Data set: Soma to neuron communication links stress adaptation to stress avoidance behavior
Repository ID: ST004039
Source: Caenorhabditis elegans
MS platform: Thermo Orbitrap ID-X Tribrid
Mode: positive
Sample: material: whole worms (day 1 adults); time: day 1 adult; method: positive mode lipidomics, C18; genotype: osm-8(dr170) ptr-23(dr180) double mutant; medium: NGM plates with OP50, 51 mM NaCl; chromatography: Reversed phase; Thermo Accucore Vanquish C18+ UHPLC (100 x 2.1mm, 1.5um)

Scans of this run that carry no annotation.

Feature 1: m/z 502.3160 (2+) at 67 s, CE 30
m/z          RA
504.349      1000
504.850      631
334.728      262
353.754      181
140.144      177
341.242      172
454.306      157
123.117      152
585.372      147
202.107      134
335.228      108
113.060      105
454.807      92
505.353      91
284.683      88
284.185      86
375.767      83
485.282      80

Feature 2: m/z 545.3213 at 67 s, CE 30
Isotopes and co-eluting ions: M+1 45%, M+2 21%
m/z          RA
131.118      1000
545.327      30
132.138      24
119.086      23

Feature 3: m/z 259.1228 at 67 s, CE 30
m/z          RA
203.064      1000
259.123      385
204.072      61
189.049      48
221.086      34

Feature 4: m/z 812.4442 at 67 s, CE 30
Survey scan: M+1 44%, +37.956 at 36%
m/z          RA
398.241      1000
184.073      164
399.246      44
398.173      31

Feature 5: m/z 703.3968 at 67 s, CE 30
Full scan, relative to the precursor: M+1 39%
m/z          RA
289.190      1000
184.073      810
290.194      703
133.077      71
595.490      62
394.964      60
124.015      55

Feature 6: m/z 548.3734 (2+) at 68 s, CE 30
m/z          RA
548.376      1000
397.779      272
912.573      188
123.117      152
498.332      151
134.081      144
398.283      137
512.377      130
629.407      113
375.766      112
184.169      107
913.574      95
356.739      85
173.307      84
119.085      80
291.699      77
765.098      76

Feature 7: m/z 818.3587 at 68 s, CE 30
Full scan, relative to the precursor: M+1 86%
m/z          RA
113.059      1000
184.073      223
173.096      176
305.154      39
135.080      34
729.324      33
425.854      32
105.069      32
106.990      31
318.254      29
87.968       29

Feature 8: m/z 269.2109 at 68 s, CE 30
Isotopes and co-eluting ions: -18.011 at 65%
m/z          RA
155.106      1000
251.200      949
69.070       895
115.075      823
109.101      812
95.086       798
269.212      778
135.117      757
109.065      688
137.132      685
127.112      658
165.047      598
83.086       578
209.189      566
82.029       525
260.075      525

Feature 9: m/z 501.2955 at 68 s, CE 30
m/z          RA
88.112       1000
87.091       201

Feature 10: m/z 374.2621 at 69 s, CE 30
m/z          RA
210.222      1000
374.258      93
160.099      68
139.302      48
369.461      47
181.662      44

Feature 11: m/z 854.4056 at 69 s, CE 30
m/z          RA
438.196      1000
439.198      764
437.193      640
440.201      313
184.073      265
629.011      40

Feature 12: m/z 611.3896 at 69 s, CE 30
m/z          RA
611.396      1000
529.314      370
284.186      206
329.210      135
108.037      97

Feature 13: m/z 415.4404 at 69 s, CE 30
m/z          RA
119.085      1000
120.089      56
135.080      26

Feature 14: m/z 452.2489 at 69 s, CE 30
m/z          RA
298.204      1000
283.116      423
251.143      369
406.189      331
166.159      215
280.266      199
128.865      166
145.121      162

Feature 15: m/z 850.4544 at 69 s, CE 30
m/z          RA
437.193      1000
119.085      25

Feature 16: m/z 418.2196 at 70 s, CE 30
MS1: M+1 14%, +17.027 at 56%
m/z          RA
119.085      1000
120.089      870
121.092      264
122.096      31
136.084      22

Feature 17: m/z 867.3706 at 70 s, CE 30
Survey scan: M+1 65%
m/z          RA
453.167      1000
437.194      225
184.073      147
454.168      41
453.085      30
438.199      25
855.215      22
578.286      22
328.734      21

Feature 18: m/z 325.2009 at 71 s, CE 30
m/z          RA
121.101      1000
199.134      763
58.900       763
105.853      762
95.085       720
173.897      669

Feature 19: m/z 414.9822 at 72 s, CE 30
m/z          RA
119.085      1000
135.080      24

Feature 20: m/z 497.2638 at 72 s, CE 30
m/z          RA
83.060       1000
229.055      196
103.539      166
110.758      158
296.998      150
72.188       147
167.349      147
278.371      146
74.742       141
159.546      135

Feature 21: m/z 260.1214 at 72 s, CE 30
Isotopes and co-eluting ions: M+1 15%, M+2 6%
m/z          RA
205.059      1000
204.068      139
169.086      105
219.824      91

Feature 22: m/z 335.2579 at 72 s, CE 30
m/z          RA
253.129      1000
52.431       423
185.613      417
181.123      409
123.443      366
142.347      366
73.421       347
72.854       345
68.617       344
83.604       318
149.748      316

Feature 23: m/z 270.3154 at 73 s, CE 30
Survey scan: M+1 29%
m/z          RA
270.315      1000
62.991       5

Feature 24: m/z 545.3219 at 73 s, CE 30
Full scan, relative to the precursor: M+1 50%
m/z          RA
131.118      1000

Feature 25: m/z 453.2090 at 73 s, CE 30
m/z          RA
283.116      1000
381.187      842
50.979       596
218.745      541
325.785      497
50.945       485

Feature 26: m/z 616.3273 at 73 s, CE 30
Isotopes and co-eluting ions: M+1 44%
m/z          RA
202.123      1000
184.073      116
202.376      73
86.440       71
119.428      70
72.017       70
82.846       65
66.450       62

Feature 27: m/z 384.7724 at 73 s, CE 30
m/z          RA
102.091      1000
88.112       946
384.769      505
97.064       477
109.065      474
367.848      432
97.101       428
102.127      415
73.992       395
314.863      391
334.732      386
126.088      373

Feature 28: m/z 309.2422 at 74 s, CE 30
m/z          RA
245.320      1000
256.054      836
109.101      830
63.468       714

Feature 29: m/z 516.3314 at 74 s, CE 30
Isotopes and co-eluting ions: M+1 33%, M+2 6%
m/z          RA
102.127      1000
103.131      21

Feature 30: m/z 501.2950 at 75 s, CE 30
m/z          RA
88.112       1000
87.092       187

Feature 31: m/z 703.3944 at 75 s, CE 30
m/z          RA
289.191      1000
184.073      344
406.037      64
121.036      62

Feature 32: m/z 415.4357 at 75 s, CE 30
m/z          RA
119.085      1000
120.089      50
135.080      23

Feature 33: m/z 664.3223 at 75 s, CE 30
m/z          RA
133.076      1000
184.073      459
165.180      186
223.252      146

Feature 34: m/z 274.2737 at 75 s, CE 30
m/z          RA
274.274      1000
193.124      155
113.096      140
239.128      113
113.060      112
211.134      104
151.112      96
111.081      95
173.128      86

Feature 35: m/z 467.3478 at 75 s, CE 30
m/z          RA
386.272      1000
184.170      530
385.270      443
84.081       389
185.173      362
134.868      267
92.126       247
148.143      242
187.034      240
163.931      233

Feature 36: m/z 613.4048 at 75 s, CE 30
m/z          RA
613.412      1000
216.124      607
399.284      359
184.073      183
539.915      183
304.243      181

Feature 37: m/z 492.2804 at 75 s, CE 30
m/z          RA
462.222      1000
105.957      913
389.999      896

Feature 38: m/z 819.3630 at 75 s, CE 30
m/z          RA
184.073      1000
113.059      361
695.228      347
247.729      274

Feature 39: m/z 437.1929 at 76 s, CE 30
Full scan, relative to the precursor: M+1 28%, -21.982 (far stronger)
m/z          RA
437.193      1000
303.119      12

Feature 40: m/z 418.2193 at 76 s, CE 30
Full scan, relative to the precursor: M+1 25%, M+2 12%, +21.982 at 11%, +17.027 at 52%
m/z          RA
119.085      1000
120.089      930
121.092      240
122.095      49
88.112       28
135.082      28
113.060      21
384.142      21
53.064       20

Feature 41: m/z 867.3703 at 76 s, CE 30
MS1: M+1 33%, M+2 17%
m/z          RA
453.167      1000
184.073      234
437.194      135
610.407      39
168.143      32

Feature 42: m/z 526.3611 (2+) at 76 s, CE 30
m/z          RA
526.360      1000
868.552      388
869.551      205
375.766      174
123.116      145
202.107      102
385.269      90
334.726      86
485.286      86
585.374      75
284.185      70
376.270      52
567.365      49
467.347      47
128.107      46
302.196      43
184.170      43
668.446      42

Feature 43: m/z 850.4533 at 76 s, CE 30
m/z          RA
437.193      1000
184.073      43

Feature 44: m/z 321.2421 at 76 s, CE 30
m/z          RA
223.169      1000
321.245      912
109.101      903
151.112      895
115.940      708

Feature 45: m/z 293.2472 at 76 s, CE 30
m/z          RA
293.250      1000
95.086       896
123.080      654
180.216      571
123.116      537
133.101      519

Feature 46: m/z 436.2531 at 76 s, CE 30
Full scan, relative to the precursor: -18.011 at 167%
m/z          RA
303.120      1000
119.085      756
355.909      623
226.830      537

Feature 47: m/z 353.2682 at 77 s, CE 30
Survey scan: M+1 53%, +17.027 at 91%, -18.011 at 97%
m/z          RA
123.081      1000
135.914      766
232.938      708
63.028       689

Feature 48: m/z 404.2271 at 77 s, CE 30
m/z          RA
331.131      1000
88.112       590
99.043       273
207.134      206

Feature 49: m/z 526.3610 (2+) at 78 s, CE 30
m/z          RA
869.555      1000
868.549      379
870.556      366
123.117      362
376.269      340
202.108      251
527.862      237
375.768      204
284.184      194
385.269      185
486.287      174
302.195      164
184.170      158
335.228      152
334.727      140
586.376      123
567.359      122
128.107      115

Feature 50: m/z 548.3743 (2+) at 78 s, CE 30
m/z          RA
548.375      1000
912.585      239
146.118      205
913.584      164
397.778      156
123.117      156
184.169      133
398.282      99
202.109      93
284.186      89
498.333      83
498.833      80
356.741      78
630.392      73
398.784      70
357.246      67
714.662      67
158.214      54

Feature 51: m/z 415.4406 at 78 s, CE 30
m/z          RA
119.085      1000
120.089      67
135.080      28

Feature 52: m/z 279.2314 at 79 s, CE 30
m/z          RA
149.023      1000
151.112      968
121.101      897
223.077      865
279.233      845
109.101      698
251.072      593
261.312      535
191.107      521
237.024      495
260.943      484
184.967      483

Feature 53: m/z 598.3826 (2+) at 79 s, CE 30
m/z          RA
598.383      1000
1012.591     368
447.786      315
548.337      220
184.170      202
406.750      183
729.417      156
448.290      123
1013.598     122
202.108      116
548.837      97
498.307      94
596.429      81
284.186      78
528.316      74
302.195      69
136.010      67
128.107      66

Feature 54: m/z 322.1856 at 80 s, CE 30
m/z          RA
159.081      1000
111.080      852
85.028       694
97.065       686
305.074      640
115.075      617
184.806      567

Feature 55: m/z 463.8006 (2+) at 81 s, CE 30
m/z          RA
463.802      1000
216.123      835
123.117      463
119.085      432
629.404      362
328.207      312
123.081      304
334.356      294
277.675      287
145.994      284
330.214      257
156.408      252
97.065       250
284.684      246

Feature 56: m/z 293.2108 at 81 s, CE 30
m/z          RA
293.214      1000
146.829      460
86.995       379

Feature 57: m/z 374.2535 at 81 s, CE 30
m/z          RA
88.112       1000
169.085      831
356.296      790
364.910      717
360.236      591

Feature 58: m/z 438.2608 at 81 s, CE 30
m/z          RA
266.247      1000
227.914      115
380.046      115
117.077      107
239.147      102
290.346      100
380.348      98
157.013      98

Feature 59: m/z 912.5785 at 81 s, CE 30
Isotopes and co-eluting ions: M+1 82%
m/z          RA
184.073      1000
912.572      224
529.312      91
184.170      90

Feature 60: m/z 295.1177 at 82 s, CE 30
m/z          RA
295.114      1000
133.065      492
109.101      439
123.080      420
277.216      364
137.096      333
123.117      326
95.086       315
127.075      295
149.133      282
137.133      277

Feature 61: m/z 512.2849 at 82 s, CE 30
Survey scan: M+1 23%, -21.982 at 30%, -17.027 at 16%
m/z          RA
89.059       1000
88.112       929
85.935       810
377.690      717

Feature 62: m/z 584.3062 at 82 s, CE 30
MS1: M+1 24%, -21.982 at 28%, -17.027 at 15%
m/z          RA
63.058       1000
153.090      945
96.407       898
68.533       833

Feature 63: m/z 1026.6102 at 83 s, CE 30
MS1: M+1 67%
m/z          RA
1026.607     1000
216.123      306
184.170      245
298.202      189
360.164      142
499.302      139
202.107      137
123.116      129
285.181      119
385.267      111
668.455      105
529.317      89
812.491      84
926.524      80
581.380      79
367.256      75
166.159      72
172.946      69

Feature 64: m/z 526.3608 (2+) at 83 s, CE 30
m/z          RA
526.361      1000
868.552      373
375.766      297
869.554      162
123.117      145
202.107      106
189.148      104
385.270      95
334.727      94
184.169      87
284.185      77
376.268      69
585.373      63
567.364      55
485.285      54
128.107      48
668.447      40
476.318      39

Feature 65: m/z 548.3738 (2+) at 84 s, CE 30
m/z          RA
548.373      1000
397.781      216
356.742      203
912.574      181
146.118      155
498.333      136
184.170      127
119.085      112
913.576      95
969.054      93
854.079      91
115.075      79
636.020      78
398.583      78
202.108      77
224.903      77
296.120      75
137.096      75

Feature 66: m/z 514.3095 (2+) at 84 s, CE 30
m/z          RA
334.727      1000
216.123      882
123.117      872
514.311      830
406.750      788
360.163      576
202.108      539
463.767      528
285.185      454
585.378      371
159.065      324
119.086      295
306.198      289
407.253      285
843.453      279
234.178      249
629.328      227
335.230      218

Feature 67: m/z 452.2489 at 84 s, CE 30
m/z          RA
163.133      1000
145.122      803
119.085      684
332.653      514
176.933      462

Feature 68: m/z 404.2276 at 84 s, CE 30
m/z          RA
88.112       1000
95.085       551
331.127      513
159.093      482
108.959      456

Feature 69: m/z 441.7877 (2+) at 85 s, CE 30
m/z          RA
102.091      1000
441.788      899
216.123      708
334.727      636
123.117      403
699.406      325
585.373      281
202.107      229
335.229      227
234.177      161
485.285      157
284.185      140
700.410      115
586.377      87
385.272      66
159.065      63
628.418      58
217.127      57

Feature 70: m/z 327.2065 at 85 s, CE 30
m/z          RA
327.207      1000
133.076      203
149.059      70
159.165      54
57.049       50

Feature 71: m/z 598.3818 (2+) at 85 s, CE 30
m/z          RA
598.380      1000
447.789      276
548.339      235
406.747      152
184.170      141
548.840      118
202.107      100
1012.600     97
729.421      83
397.741      74
158.065      69
150.206      68
217.908      68
416.042      66

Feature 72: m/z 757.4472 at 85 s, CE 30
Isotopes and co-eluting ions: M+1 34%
m/z          RA
216.123      1000
757.450      726
184.073      429
298.201      400
342.228      244
159.066      235
123.117      219
543.331      113
269.110      88
152.129      83
101.988      72

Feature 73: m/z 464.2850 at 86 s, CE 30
m/z          RA
216.124      1000
97.065       938
146.118      775
123.117      727
115.075      514
104.074      482

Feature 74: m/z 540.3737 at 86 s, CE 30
m/z          RA
207.160      1000
155.070      771
261.133      672
74.096       592
101.095      589
184.072      512
89.059       499
157.087      478
99.989       433
91.062       372
